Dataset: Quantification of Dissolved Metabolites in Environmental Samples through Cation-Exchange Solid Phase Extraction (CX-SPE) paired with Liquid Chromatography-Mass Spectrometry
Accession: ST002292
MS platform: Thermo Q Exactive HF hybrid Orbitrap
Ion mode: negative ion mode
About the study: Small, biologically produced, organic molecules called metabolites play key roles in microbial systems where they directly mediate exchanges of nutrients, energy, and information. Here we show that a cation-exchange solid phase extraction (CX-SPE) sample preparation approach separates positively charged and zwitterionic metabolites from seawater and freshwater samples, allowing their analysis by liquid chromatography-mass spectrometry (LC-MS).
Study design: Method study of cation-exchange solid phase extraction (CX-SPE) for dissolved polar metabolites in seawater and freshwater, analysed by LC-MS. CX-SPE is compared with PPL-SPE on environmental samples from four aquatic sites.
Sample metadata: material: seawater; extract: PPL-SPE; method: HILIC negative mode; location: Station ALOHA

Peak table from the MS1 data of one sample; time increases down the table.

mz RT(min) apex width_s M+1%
203.093 0.17 1.2e5 7 -
165.078 0.17 1.2e5 11 -
158.047 0.17 1.2e5 7 -
151.062 0.17 1.2e5 9 -
191.057 0.17 1.2e5 8 -
140.046 0.17 1.2e5 8 -
199.074 0.17 1.2e5 7 -
142.040 0.17 1.1e5 10 -
174.067 0.17 1.1e5 8 -
187.073 0.17 1.1e5 5 -
188.057 0.17 1.0e5 9 -
122.071 0.17 1.0e5 14 -
139.051 0.17 9.9e4 9 -
147.031 0.17 9.7e4 10 -
179.057 0.17 9.5e4 9 -
129.030 0.17 9.4e4 11 -
93.045 0.17 9.3e4 7 -
76.003 0.17 9.3e4 10 -
117.045 0.17 9.2e4 9 -
193.073 0.17 9.1e4 8 -
149.083 0.17 8.9e4 7 -
200.057 0.17 8.6e4 8 -
237.090 0.17 8.6e4 12 -
211.074 0.17 8.5e4 7 -
255.100 0.17 8.5e4 8 -
176.057 0.17 8.4e4 7 -
169.052 0.17 8.4e4 14 -
115.029 0.17 8.4e4 9 -
151.051 0.17 8.1e4 19 -
146.046 0.17 8.0e4 6 -
158.035 0.17 7.7e4 9 -
154.061 0.17 7.6e4 6 -
180.077 0.17 7.6e4 13 -
95.060 0.17 7.5e4 18 -
199.062 0.17 7.5e4 7 -
178.062 0.17 7.5e4 10 -
159.031 0.17 7.0e4 10 -
141.066 0.17 6.2e4 7 -
242.105 0.17 6.2e4 11 -
176.046 0.17 5.6e4 7 -
170.047 0.17 5.4e4 4 -
251.105 0.17 5.2e4 14 -
179.093 0.17 5.2e4 4 -
218.068 0.17 5.0e4 16 -
189.089 0.17 5.0e4 16 -
223.074 0.17 5.0e4 6 -
96.044 0.17 4.8e4 14 -
103.029 0.17 4.8e4 9 -
137.071 0.17 4.7e4 14 -
119.048 0.17 4.5e4 8 -
129.045 0.17 4.4e4 18 -
269.116 0.17 4.0e4 23 -
170.072 0.17 4.0e4 9 -
253.121 0.17 3.9e4 5 -
127.076 0.17 3.7e4 30 -
189.078 0.19 2.7e5 7 -
133.040 0.19 2.0e5 9 -
184.063 0.19 1.7e5 12 -
156.056 0.19 1.6e5 9 -
188.094 0.19 1.4e5 7 -
158.072 0.19 1.3e5 8 -
204.089 0.19 1.2e5 7 -
243.100 0.19 9.8e4 7 -
239.105 0.19 9.4e4 8 -
230.105 0.19 9.0e4 13 -
201.089 0.19 8.8e4 11 -
176.082 0.19 8.3e4 17 -
205.073 0.19 8.1e4 6 -
218.105 0.19 7.4e4 7 -
197.083 0.19 6.4e4 6 -
172.051 0.19 5.9e4 11 -
182.047 0.19 5.8e4 17 -
214.109 0.19 5.6e4 6 -
267.101 0.19 5.6e4 6 -
252.101 0.19 5.6e4 7 -
175.098 0.19 5.3e4 12 -
232.084 0.19 4.7e4 20 -
149.071 0.19 4.4e4 6 -
96.976 0.20 2.8e5 10 -
61.115 0.20 1.7e5 11 -
167.053 0.20 1.1e5 21 -
248.055 0.20 1.0e5 125 -
212.875 0.20 7.5e4 13 -
211.279 0.20 7.3e4 9 -
61.998 0.20 7.2e4 39 -
207.088 0.20 5.4e4 9 -
227.573 0.20 4.0e4 6 -
93.020 0.22 4.6e4 15 -
282.111 0.22 3.7e4 5 -
132.867 0.24 8.3e4 28 -
228.932 0.24 4.7e4 32 -
148.113 0.25 6.2e4 17 -
73.028 0.27 2.2e5 245 -
61.010 0.27 4.5e4 10 -
61.009 0.28 4.8e4 30 -
212.130 0.30 7.2e4 5 -
145.983 0.30 4.6e4 30 -
328.156 0.30 4.5e4 37 -
272.019 0.31 1.7e5 82 -
162.959 0.31 8.6e4 59 -
227.105 0.31 7.7e4 19 -
157.011 0.31 4.6e4 21 -
227.561 0.31 4.6e4 8 -
61.002 0.33 1.2e5 6 -
204.913 0.33 3.7e4 19 -
188.939 0.36 1.1e5 24 -
172.142 0.36 3.7e4 32 -
211.912 0.38 5.0e4 20 -
144.975 0.38 4.8e4 20 -
228.205 0.38 3.7e4 28 -
122.967 0.41 1.9e5 89 -
168.030 0.41 3.7e4 81 -
100.039 0.44 2.7e5 86 -
312.012 0.46 8.3e4 71 -
198.954 0.49 4.1e4 65 -
386.183 0.49 4.0e4 52 -
167.053 0.52 1.2e5 22 -
227.549 0.54 4.1e4 7 -
207.089 0.55 4.1e4 9 -
252.101 0.55 3.8e4 10 -
163.051 0.55 3.7e4 12 -
250.145 0.57 5.6e4 18 -
339.905 0.57 5.0e4 65 -
61.004 0.59 4.3e4 12 -
69.008 0.62 2.2e5 4 -
76.987 0.62 1.8e5 8 -
104.024 0.62 1.5e5 5 -
76.003 0.62 1.2e5 8 -
94.004 0.62 7.2e4 29 -
168.077 0.62 4.4e4 12 -
244.084 0.62 3.9e4 11 -
132.020 0.62 3.9e4 11 -
227.538 0.65 4.1e4 10 -
101.060 0.66 1.4e5 55 -
152.071 0.68 5.0e4 35 -
222.970 0.68 3.8e4 43 -
226.010 0.70 5.4e4 86 -
378.146 0.76 5.0e4 72 -
166.014 0.76 3.8e4 44 -
61.027 0.78 7.3e4 17 -
242.105 0.78 5.4e4 42 -
89.013 0.79 2.1e5 15 -
123.067 0.79 1.6e5 13 -
141.000 0.79 1.6e5 10 -
92.050 0.79 1.5e5 331 -
119.024 0.79 1.3e5 13 -
174.067 0.79 1.2e5 7 -
156.056 0.79 1.1e5 27 -
135.030 0.79 8.2e4 18 -
93.019 0.79 7.6e4 5 -
93.045 0.79 7.2e4 14 -
157.011 0.79 5.5e4 23 -
192.089 0.79 5.0e4 9 -
100.960 0.79 4.9e4 60 -
176.094 0.79 4.9e4 16 -
172.051 0.79 4.6e4 30 -
132.020 0.79 4.0e4 29 -
126.066 0.79 4.0e4 19 -
231.100 0.79 4.0e4 14 -
107.060 0.79 3.9e4 13 -
135.019 0.81 4.6e4 10 -
61.008 0.81 4.5e4 10 -
114.055 0.81 4.5e4 27 -
238.109 0.82 2.2e5 462 -
166.957 0.82 5.8e4 51 -
164.035 0.82 4.7e4 66 -
210.932 0.82 4.5e4 19 -
215.105 0.82 3.9e4 25 -
337.331 0.84 9.9e4 43 -
95.975 0.84 9.4e4 58 -
136.991 0.84 5.5e4 80 -
227.530 0.84 5.4e4 9 -
420.171 0.84 5.2e4 33 -
189.089 0.84 5.2e4 11 -
61.009 0.84 5.0e4 31 -
223.074 0.84 4.6e4 13 -
214.109 0.84 4.3e4 23 -
211.063 0.84 4.2e4 19 -
93.018 0.84 4.2e4 14 -
158.054 0.84 4.0e4 22 -
152.082 0.84 4.0e4 14 -
61.002 0.86 1.3e5 4 -
61.036 0.86 6.5e4 72 -
250.145 0.86 4.6e4 28 -
157.086 0.86 3.7e4 32 -
337.907 0.87 1.1e5 90 -
96.984 0.87 1.1e5 65 -
191.094 0.89 9.3e4 11 -
473.284 0.89 8.2e4 125 -
68.024 0.89 5.6e4 26 -
228.070 0.89 4.9e4 25 -
239.093 0.89 4.5e4 11 -
251.105 0.89 3.7e4 25 -
99.019 0.90 2.3e5 23 -
108.019 0.90 2.0e5 19 -
140.046 0.90 9.1e4 11 -
94.040 0.90 8.2e4 19 -
164.057 0.90 4.7e4 23 -
178.073 0.90 4.4e4 30 -
265.158 0.90 4.4e4 45 -
312.173 0.90 4.0e4 46 -
131.061 0.90 4.0e4 38 -
123.030 0.90 3.7e4 12 -
116.934 0.92 1.8e5 101 -
132.867 0.92 1.1e5 75 -
212.131 0.92 8.6e4 23 -
187.073 0.92 7.2e4 20 -
178.062 0.92 6.3e4 6 -
170.101 0.92 5.7e4 47 -
93.020 0.92 4.9e4 18 -
285.271 0.92 4.1e4 46 -
97.003 0.92 4.0e4 47 -
217.084 0.92 3.9e4 20 -
151.062 0.93 9.1e4 12 -
212.134 0.93 7.5e4 11 -
131.043 0.93 5.0e4 21 -
239.113 0.93 4.8e4 89 -
96.019 0.93 4.7e4 22 -
220.084 0.93 4.4e4 10 -
170.082 0.93 4.2e4 77 -
176.046 0.93 4.1e4 30 -
126.066 0.93 4.0e4 22 -
252.101 0.93 3.9e4 16 -
421.170 0.93 3.7e4 37 -
226.181 0.93 3.7e4 13 -
119.048 0.93 3.7e4 11 -
61.016 0.95 2.2e5 5 -
211.912 0.95 5.9e4 34 -
269.249 0.97 4.1e4 67 -
141.001 0.98 1.3e5 31 -
381.204 0.98 1.0e5 80 -
196.065 0.98 1.0e5 86 -
227.524 0.98 4.7e4 5 -
143.071 0.98 4.2e4 49 -
281.249 1.00 5.7e4 56 -
148.070 1.00 4.0e4 13 -
140.071 1.01 5.7e4 37 -
145.983 1.01 4.6e4 7 -
206.068 1.01 4.2e4 14 -
215.068 1.01 4.0e4 29 -
61.017 1.03 1.1e5 9 -
136.862 1.03 4.3e4 44 -
139.062 1.03 4.0e4 12 -
134.864 1.04 6.2e4 49 -
227.058 1.04 5.7e4 50 -
227.519 1.04 4.7e4 10 -
167.053 1.06 1.1e5 14 -
61.017 1.09 2.1e5 17 -
162.030 1.09 5.0e4 15 -
117.055 1.09 4.1e4 42 -
212.236 1.09 3.8e4 17 -
93.008 1.11 2.4e5 11 -
69.008 1.11 1.8e5 28 -
104.024 1.11 1.1e5 4 -
212.018 1.11 6.7e4 23 -
137.071 1.11 5.0e4 26 -
223.074 1.11 4.2e4 22 -
203.057 1.11 3.7e4 10 -
224.013 1.12 1.4e5 82 -
167.053 1.12 9.6e4 5 -
61.009 1.12 4.3e4 26 -
252.101 1.12 3.9e4 6 -
125.899 1.12 3.8e4 57 -
355.099 1.15 1.3e5 75 -
208.934 1.15 8.8e4 57 -
328.156 1.15 4.8e4 29 -
99.044 1.17 4.0e4 32 -
248.080 1.19 4.8e4 28 -
147.019 1.19 4.2e4 69 -
257.240 1.19 4.0e4 38 -
110.939 1.19 3.7e4 21 -
167.836 1.20 4.5e4 23 -
154.947 1.22 1.6e5 65 -
113.060 1.22 3.8e4 84 -
122.035 1.23 1.9e5 5 -
169.834 1.23 5.1e4 44 -
235.122 1.25 1.2e5 125 -
215.010 1.25 7.4e4 25 -
136.942 1.25 4.1e4 85 -
227.512 1.25 3.9e4 5 -
232.925 1.27 4.0e4 26 -
235.954 1.27 3.7e4 38 -
351.222 1.28 6.4e4 6 -
339.201 1.30 1.8e5 14 25
307.196 1.30 1.2e5 8 -
167.053 1.30 1.1e5 45 -
309.174 1.30 8.6e4 8 -
323.191 1.30 6.5e4 7 -
212.131 1.30 5.1e4 17 -
395.248 1.31 4.1e4 8 -
217.073 1.31 3.8e4 19 -
367.217 1.31 3.7e4 8 -
297.154 1.33 2.5e5 10 20
265.149 1.33 2.2e5 9 12
279.164 1.33 1.1e5 9 -
212.134 1.33 5.2e4 18 -
155.035 1.33 4.9e4 9 -
226.074 1.33 4.4e4 8 -
197.083 1.33 4.2e4 12 -
225.089 1.35 9.0e4 8 -
165.041 1.38 9.2e4 10 -
241.218 1.38 5.1e4 14 -
300.980 1.38 4.4e4 10 -
139.975 1.38 3.6e4 15 -
61.001 1.39 1.9e5 8 -
251.096 1.39 9.2e4 6 27
293.176 1.41 2.7e5 9 22
236.096 1.41 2.3e5 6 -
184.109 1.41 7.0e4 87 -
221.155 1.41 6.1e4 50 -
111.008 1.41 3.9e4 34 -
195.139 1.41 3.7e4 5 -
61.010 1.42 3.8e4 9 -
322.875 1.44 5.6e4 6 -
272.978 1.44 4.2e4 7 -
274.976 1.44 3.9e4 9 -
244.965 1.46 9.0e4 6 -
242.967 1.46 8.3e4 5 -
200.173 1.46 6.1e4 51 -
304.969 1.47 9.9e4 6 -
308.115 1.47 9.8e4 8 -
185.154 1.47 8.2e4 9 -
229.063 1.47 6.1e4 16 -
334.876 1.49 1.7e5 8 -
163.076 1.49 1.3e5 6 -
352.933 1.49 1.0e5 7 -
336.873 1.49 8.3e4 7 -
332.878 1.49 8.3e4 8 -
292.846 1.49 5.6e4 5 -
308.941 1.49 4.0e4 4 -
187.134 1.50 1.4e5 9 -
253.145 1.50 1.0e5 12 -
294.844 1.50 1.0e5 7 -
213.150 1.50 9.1e4 10 -
209.095 1.50 7.8e4 5 -
300.972 1.50 7.7e4 6 -
209.155 1.50 7.0e4 7 -
207.066 1.50 6.9e4 6 -
302.970 1.50 5.8e4 5 -
211.061 1.50 5.1e4 10 -
251.057 1.50 4.8e4 5 -
310.939 1.50 3.8e4 5 -
254.967 1.52 1.5e5 7 -
256.965 1.52 1.3e5 9 -
275.060 1.52 1.0e5 7 -
109.941 1.52 3.8e4 36 -
173.118 1.54 2.7e5 11 -
384.791 1.54 1.8e5 7 -
386.789 1.54 1.7e5 7 -
342.799 1.54 7.1e4 5 -
340.801 1.54 6.1e4 6 -
391.105 1.54 5.1e4 19 -
382.793 1.55 8.7e4 5 -
169.123 1.55 7.3e4 7 -
302.789 1.55 7.1e4 5 -
388.787 1.55 6.4e4 5 -
405.120 1.55 6.4e4 25 -
336.155 1.55 5.7e4 14 -
284.977 1.55 5.6e4 5 -
447.167 1.55 4.7e4 20 -
451.162 1.55 4.6e4 10 -
387.146 1.55 3.9e4 6 -
247.065 1.57 6.8e4 6 -
61.027 1.57 6.8e4 11 -
229.145 1.57 5.9e4 21 -
286.992 1.57 4.4e4 5 -
221.082 1.58 1.5e5 7 -
361.167 1.58 1.3e5 24 -
191.107 1.58 9.4e4 9 -
348.737 1.58 9.0e4 8 -
346.739 1.58 7.9e4 8 -
239.060 1.58 6.5e4 14 -
212.134 1.58 4.3e4 8 -
215.129 1.58 4.2e4 7 -
193.050 1.58 3.9e4 12 -
375.146 1.60 1.3e5 34 -
320.860 1.60 1.2e5 7 -
177.092 1.60 9.4e4 21 -
389.125 1.60 8.0e4 29 -
181.050 1.60 7.7e4 15 -
322.857 1.60 6.9e4 12 -
417.156 1.60 5.3e4 31 -
352.113 1.60 4.6e4 9 -
345.172 1.60 4.0e4 6 -
349.130 1.62 2.8e5 28 -
239.129 1.62 1.8e5 22 -
323.151 1.62 1.7e5 40 -
241.145 1.62 1.2e5 9 -
211.134 1.62 8.0e4 16 -
203.093 1.62 7.5e4 19 -
359.151 1.62 7.4e4 23 -
318.862 1.62 6.5e4 11 -
433.151 1.62 6.4e4 18 -
380.144 1.62 5.6e4 8 -
227.500 1.62 4.6e4 8 -
148.113 1.62 4.2e4 9 -
363.146 1.63 2.5e5 33 -
321.135 1.63 2.4e5 25 25
335.151 1.63 2.4e5 31 -
293.104 1.63 1.8e5 30 -
